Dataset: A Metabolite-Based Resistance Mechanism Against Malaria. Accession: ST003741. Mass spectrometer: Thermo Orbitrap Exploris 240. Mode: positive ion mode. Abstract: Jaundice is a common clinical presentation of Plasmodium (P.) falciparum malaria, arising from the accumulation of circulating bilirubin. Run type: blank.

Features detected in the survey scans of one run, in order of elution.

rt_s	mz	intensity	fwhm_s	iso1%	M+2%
930	759.551	4.5e4	12	-	-
930	846.885	3.8e4	10	-	-
930	843.889	2.3e4	16	-	-
931	796.895	5.0e4	15	-	-
931	842.554	2.1e4	10	-	-
931	299.182	2.0e4	12	-	-
932	759.200	3.4e4	7	-	-
932	893.994	2.6e4	8	-	-
932	800.206	1.9e4	6	-	-
932	244.154	1.7e4	10	-	-
932	302.195	1.5e4	8	-	-
932	757.350	3.2e4	7	-	-
932	857.468	3.0e4	8	-	-
932	173.136	1.8e4	150	-	-
932	306.891	1.7e4	26	-	-
932	803.047	1.7e4	8	-	-
932	723.095	1.6e4	9	-	-
932	238.907	1.4e4	8	-	-
933	757.150	3.0e4	11	-	-
933	802.416	1.8e4	8	-	-
934	844.000	3.5e4	10	-	-
934	723.335	2.2e4	10	-	-
934	892.349	2.2e4	7	-	-
934	800.101	2.1e4	9	-	-
935	890.586	6.3e4	6	-	-
935	844.384	3.6e4	35	-	-
935	893.234	3.4e4	11	-	-
935	762.147	2.1e4	6	-	-
935	842.162	1.5e4	7	-	-
935	177.138	1.4e4	11	-	-
935	360.874	1.3e4	27	-	-
936	759.701	2.1e4	7	-	-
936	254.159	1.8e4	140	-	-
937	845.662	2.6e4	8	-	-
937	842.385	2.5e4	8	-	-
937	203.993	2.4e4	155	-	-
937	844.774	1.9e4	16	-	-
938	779.425	2.5e4	7	-	-
938	759.221	1.5e4	15	-	-
939	759.250	3.1e4	12	-	-
